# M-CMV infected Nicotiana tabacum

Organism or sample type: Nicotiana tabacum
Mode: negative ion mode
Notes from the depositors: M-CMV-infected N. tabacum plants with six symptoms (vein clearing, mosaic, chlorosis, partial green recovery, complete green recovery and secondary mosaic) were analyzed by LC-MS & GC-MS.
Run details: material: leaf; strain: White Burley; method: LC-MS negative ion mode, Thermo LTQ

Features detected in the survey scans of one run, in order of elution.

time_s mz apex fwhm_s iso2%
333 443.5 2.2e3 11 -
333 911.3 1.3e3 4 -
334 407.6 5.5e3 10 -
334 809.7 4.0e3 6 -
334 696.9 2.3e3 10 -
334 711.6 2.3e3 3 -
334 462.6 2.1e3 11 -
334 312.5 1.9e3 2 -
334 858.3 1.9e3 5 -
334 424.6 1.8e3 13 -
334 780.2 1.3e3 3 -
334 367.5 4.4e3 5 -
334 381.4 4.0e3 3 -
334 729.7 3.8e3 17 -
334 680.0 3.5e3 7 -
334 622.8 3.3e3 11 -
334 906.0 3.1e3 4 -
334 896.4 2.7e3 13 -
334 751.7 2.6e3 2 -
334 615.5 2.1e3 3 -
334 170.3 1.6e3 10 -
334 915.1 1.4e3 2 -
334 753.6 1.3e3 7 -
334 725.6 1.2e3 3 -
334 637.7 4.9e3 6 -
334 664.0 4.2e3 6 -
334 665.0 4.0e3 20 -
334 201.2 2.1e3 3 -
334 706.9 2.1e3 6 -
335 700.8 3.2e3 3 -
335 611.4 2.6e3 7 -
335 608.8 2.3e3 8 -
335 545.7 1.7e3 9 -
335 672.8 1.5e3 2 -
335 386.6 1.3e3 2 -
335 823.4 1.1e3 8 -
335 819.2 5.6e3 6 -
335 893.6 4.9e3 7 -
335 601.2 4.1e3 2 -
335 717.0 2.9e3 5 -
335 590.8 2.6e3 3 -
335 625.4 2.5e3 2 -
335 904.8 2.4e3 10 -
335 726.7 2.0e3 11 -
335 207.1 1.4e3 6 -
336 587.4 4.5e3 2 -
336 391.6 3.4e3 2 -
336 803.6 3.3e3 4 -
336 902.3 2.8e3 3 -
336 890.3 2.5e3 10 -
336 686.8 2.3e3 7 -
336 659.2 5.2e3 3 -
336 651.7 3.8e3 10 -
336 751.4 3.7e3 1 -
336 465.7 2.8e3 7 -
336 779.7 2.4e3 8 -
336 148.3 2.2e3 4 -
336 977.9 2.0e3 5 -
336 671.6 1.9e3 5 -
336 930.8 1.8e3 6 -
336 722.7 1.2e3 8 -
336 539.6 1.1e3 4 -
336 657.0 4.0e3 10 -
336 298.4 2.8e3 5 -
337 621.8 5.2e3 14 -
337 949.5 2.1e3 3 -
337 892.2 1.7e3 3 -
337 705.0 1.7e3 3 -
337 434.5 1.5e3 3 -
337 728.7 5.7e3 13 -
337 654.1 4.2e3 7 -
337 681.9 2.6e3 2 -
337 595.8 2.4e3 3 -
337 682.7 2.3e3 9 -
337 642.9 2.3e3 4 -
337 578.3 2.1e3 3 -
337 753.7 2.1e3 2 -
337 617.2 1.9e3 5 -
337 641.6 1.9e3 6 -
337 390.3 1.8e3 14 -
337 548.4 1.5e3 6 -
337 898.5 1.4e3 2 -
337 549.6 1.4e3 6 -
337 787.7 1.4e3 6 -
338 650.9 5.5e3 9 -
338 489.4 5.1e3 2 -
338 939.4 2.8e3 4 -
338 944.3 2.2e3 3 -
338 627.5 1.5e3 5 -
338 595.5 4.8e3 10 -
338 691.8 4.7e3 4 -
338 685.2 2.4e3 3 -
338 777.7 2.3e3 11 -
338 857.5 2.3e3 2 -
338 783.8 1.9e3 2 -
338 156.2 1.8e3 6 -
338 628.7 1.6e3 3 -
338 613.1 1.5e3 9 -
338 842.7 1.4e3 5 -
338 554.4 1.1e3 4 -
339 654.9 5.5e3 7 -
339 666.1 4.2e3 5 -
339 693.1 4.0e3 7 -
339 850.4 3.6e3 9 -
339 953.2 2.2e3 5 -
339 699.0 1.8e3 3 -
339 271.5 1.4e3 4 -
339 491.4 1.3e3 3 -
339 579.6 1.0e3 3 -
339 312.5 1.0e3 2 -
339 341.5 4.6e3 3 -
339 182.1 1.6e3 4 -
339 631.8 1.5e3 4 -
339 933.7 1.3e3 2 -
339 952.7 1.3e3 5 -
339 477.6 4.2e3 13 -
339 690.8 4.1e3 5 -
339 680.5 4.0e3 6 -
339 687.9 3.5e3 6 -
339 303.5 3.5e3 3 -
339 356.1 3.3e3 4 -
339 694.2 3.1e3 9 -
339 752.7 2.7e3 3 -
339 625.0 2.2e3 7 -
340 476.6 4.7e3 6 -
340 223.1 3.1e3 5 -
340 643.8 2.6e3 5 -
340 955.9 1.9e3 2 -
340 555.8 1.8e3 4 -
340 868.4 1.4e3 6 -
340 377.4 1.4e3 6 -
340 235.3 1.4e3 3 -
340 373.7 5.4e3 9 -
340 666.8 4.8e3 4 -
340 409.3 3.8e3 6 -
340 395.6 3.7e3 5 -
340 291.4 3.4e3 3 -
340 640.0 3.2e3 7 -
340 144.2 3.1e3 4 -
340 591.8 2.4e3 7 -
340 854.0 1.7e3 4 -
340 954.9 1.6e3 6 -
340 897.4 1.4e3 12 -
340 933.1 1.4e3 3 -
340 913.8 9.2e2 3 -
341 463.8 3.9e3 4 -
341 845.2 3.8e3 3 -
341 327.4 3.4e3 7 -
341 507.7 2.8e3 3 -
341 457.5 1.9e3 7 -
341 462.6 1.8e3 11 -
341 604.5 1.6e3 3 -
341 740.9 1.6e3 2 -
341 493.6 1.4e3 9 -
341 497.6 1.4e3 12 -
341 80.9 9.2e2 3 -
341 819.7 5.5e3 5 -
341 339.5 5.5e3 3 -
341 681.6 5.1e3 5 -
341 408.2 3.6e3 3 -
341 652.0 2.7e3 6 -
341 623.9 2.4e3 3 -
341 911.5 2.1e3 6 -
341 726.9 2.1e3 3 -
341 945.9 1.6e3 5 -
342 883.4 5.6e3 9 -
342 419.4 4.7e3 3 -
342 702.9 3.1e3 11 -
342 371.4 2.5e3 14 -
342 803.2 2.4e3 4 -
342 857.4 2.2e3 3 -
342 916.9 2.2e3 6 -
342 382.8 2.1e3 4 -
342 706.5 1.5e3 8 -
342 597.4 1.3e3 3 -
342 207.2 1.2e3 4 -
342 425.6 1.0e3 4 -
342 691.5 3.9e3 2 -
342 707.6 3.5e3 10 -
342 228.4 3.4e3 3 -
342 229.2 3.2e3 18 -
342 951.8 3.0e3 5 -
342 690.5 2.6e3 4 -
342 906.8 2.6e3 5 -
342 715.3 2.5e3 2 -
342 385.1 2.5e3 11 -
342 391.5 2.4e3 3 -
342 120.0 2.4e3 11 -
342 607.8 2.1e3 3 -
342 705.6 1.9e3 7 -
342 616.8 1.8e3 2 -
342 842.1 1.4e3 2 -
342 671.4 1.3e3 2 -
342 197.2 1.2e3 5 -
342 960.9 1.2e3 2 -
342 420.6 4.0e3 6 -
342 655.7 3.9e3 3 -
342 392.2 3.4e3 3 -
342 461.6 3.3e3 16 -
342 688.9 3.2e3 6 -
342 432.5 3.1e3 4 -
342 844.8 2.9e3 5 -
342 508.3 1.9e3 3 -
342 723.0 1.8e3 4 -
342 296.5 1.8e3 9 -
343 652.8 4.8e3 18 -
343 354.4 3.5e3 7 -
343 683.6 2.7e3 7 -
343 673.2 2.2e3 4 -
343 855.7 2.0e3 9 -
343 188.2 1.7e3 10 -
343 154.1 1.6e3 10 -
343 716.0 1.5e3 4 -
343 692.6 5.0e3 5 -
343 328.6 3.5e3 3 -
343 369.6 2.5e3 9 -
343 160.4 1.7e3 4 -
343 946.1 1.7e3 9 -
343 748.1 1.2e3 3 -
343 298.5 1.0e3 3 -
344 663.8 5.3e3 12 -
344 689.8 3.5e3 6 -
344 657.1 3.4e3 8 -
344 806.1 3.0e3 7 -
344 687.4 2.9e3 4 -
344 694.6 2.3e3 11 -
344 385.4 2.1e3 4 -
344 554.6 2.1e3 4 -
344 726.6 1.8e3 3 -
344 376.5 1.7e3 8 -
344 577.6 1.6e3 7 -
344 608.7 1.4e3 3 -
344 613.7 1.3e3 3 -
344 156.3 1.2e3 5 -
344 614.8 1.2e3 2 -
344 961.4 1.2e3 3 -
344 494.6 1.1e3 3 -
344 590.7 1.1e3 4 -
344 714.9 1.1e3 3 -
344 659.1 5.0e3 3 -
344 696.8 4.7e3 3 -
344 643.0 2.6e3 4 -
344 326.5 1.9e3 18 -
344 674.2 1.9e3 4 -
344 952.9 1.7e3 3 -
344 841.6 1.7e3 6 -
344 901.8 1.3e3 3 -
345 856.6 2.8e3 3 -
345 264.3 2.3e3 4 -
345 699.1 2.2e3 3 -
345 890.4 1.9e3 3 -
345 953.8 1.8e3 6 -
345 630.6 1.4e3 3 -
345 386.7 1.4e3 6 -
345 96.2 1.1e3 3 -
345 780.7 1.1e3 3 -
345 439.5 1.1e3 4 -
345 651.7 3.5e3 4 -
345 195.0 1.3e3 4 -
345 233.3 4.4e3 5 -
345 316.3 3.3e3 2 -
345 820.4 2.7e3 5 -
345 844.0 2.6e3 7 -
345 882.8 2.5e3 5 -
345 547.6 2.0e3 12 -
346 889.3 4.4e3 14 -
346 537.5 3.3e3 15 -
346 368.6 3.2e3 5 -
346 673.8 2.9e3 13 -
346 868.1 2.4e3 9 -
346 523.6 2.3e3 6 -
346 231.2 1.2e3 3 -
346 546.8 1.1e3 3 -
346 655.3 5.2e3 8 -
346 693.7 4.0e3 5 -
346 464.5 3.6e3 6 -
346 708.7 3.1e3 6 -
346 889.4 3.0e3 3 -
346 895.4 2.7e3 5 -
346 280.5 2.6e3 6 -
346 816.4 2.3e3 3 -
346 671.6 2.1e3 4 -
346 504.7 1.9e3 3 -
346 658.5 1.7e3 4 -
346 107.9 1.6e3 12 -
347 592.0 4.5e3 7 -
347 894.9 4.2e3 4 -
347 683.0 3.1e3 8 -
347 193.1 2.4e3 5 -
347 957.2 2.4e3 4 -
347 265.2 2.3e3 4 -
347 938.5 2.1e3 6 -
347 657.7 2.0e3 11 -
347 805.0 1.9e3 6 -
347 410.6 1.7e3 5 -
347 912.9 1.4e3 3 -
347 170.2 1.3e3 12 -
347 263.3 1.1e3 3 -
347 539.4 1.0e3 5 -
347 911.2 4.2e3 3 -
347 722.6 3.5e3 2 -
347 939.5 3.4e3 10 -
347 721.7 3.3e3 3 -
347 452.5 2.4e3 3 -
347 365.4 1.6e3 3 -
347 408.8 1.6e3 6 -
347 203.2 1.2e3 2 -
348 877.6 3.8e3 4 -
348 765.6 3.0e3 3 -
348 201.2 2.3e3 5 -
348 381.3 2.0e3 3 -
348 855.4 1.9e3 2 -
348 609.4 1.8e3 4 -
348 323.4 1.7e3 6 -
348 762.7 5.3e3 12 -
348 681.0 4.7e3 6 -
348 464.7 3.7e3 5 -
348 563.7 3.5e3 3 -
348 674.9 3.3e3 3 -
348 915.4 1.7e3 6 -
348 388.3 1.5e3 2 -
348 680.5 3.9e3 3 -
348 350.7 3.8e3 3 -
348 821.4 2.6e3 8 -
348 697.2 2.5e3 7 -
348 781.5 2.4e3 2 -
348 937.4 2.2e3 7 -
348 743.0 1.6e3 3 -
348 550.7 1.3e3 3 -
348 625.7 9.1e2 3 -
348 142.1 8.4e2 3 -
349 850.4 3.5e3 5 -
349 608.6 2.0e3 2 -
349 751.4 1.9e3 6 -
349 944.0 1.6e3 7 -
349 729.8 5.3e3 3 -
349 819.4 3.6e3 5 -
349 314.3 3.4e3 6 -
349 631.6 2.4e3 4 -
349 303.4 2.2e3 7 -
349 479.6 2.0e3 3 -
349 191.1 2.0e3 22 -
349 891.1 2.0e3 4 -
349 784.7 1.8e3 7 -
349 905.4 1.5e3 3 -
349 250.4 1.4e3 3 -
349 684.2 1.4e3 3 -
350 687.6 4.9e3 2 -
350 843.2 4.0e3 2 -
350 374.6 3.6e3 3 -
350 591.6 2.9e3 4 -
350 174.1 2.6e3 5 -
350 801.2 2.5e3 4 -
350 907.8 2.3e3 3 -
350 116.0 2.3e3 6 -
350 361.5 2.2e3 10 -
350 387.9 2.1e3 2 -
350 800.5 1.9e3 3 -
350 929.2 1.9e3 3 -
350 902.8 1.7e3 3 -
350 100.0 1.5e3 2 -
350 197.2 1.5e3 4 -
350 569.0 1.1e3 3 -
350 801.9 4.2e3 1 -
350 109.0 3.7e3 29 -
350 686.9 3.3e3 11 -
350 615.5 3.1e3 3 -
350 629.9 2.9e3 4 -
350 182.1 2.8e3 4 -
350 931.8 2.8e3 5 -
350 114.1 2.7e3 3 -
350 651.9 2.7e3 3 -
350 823.6 2.6e3 3 -
350 721.8 2.1e3 2 -
350 627.2 1.9e3 4 -
350 778.8 1.4e3 7 -
350 973.6 1.4e3 5 -
350 604.8 1.3e3 3 -
351 701.7 5.5e3 7 -
351 782.7 5.5e3 4 -
351 728.7 5.0e3 4 -
351 670.6 4.9e3 3 -
351 859.0 4.2e3 3 -
351 732.7 4.1e3 7 -
351 652.3 3.8e3 3 -
351 691.5 2.6e3 9 -
351 752.7 2.6e3 10 -
351 126.1 1.6e3 10 -
351 952.4 5.3e3 2 -
351 864.2 4.8e3 18 -
351 712.7 4.8e3 6 -
351 415.4 4.6e3 4 -
351 354.3 4.6e3 6 -
351 729.0 4.5e3 4 -
351 416.4 4.0e3 3 -
351 613.7 3.2e3 3 -
351 857.5 3.1e3 5 -
351 897.4 2.7e3 5 -
351 294.3 2.7e3 7 -
351 763.6 2.4e3 8 -
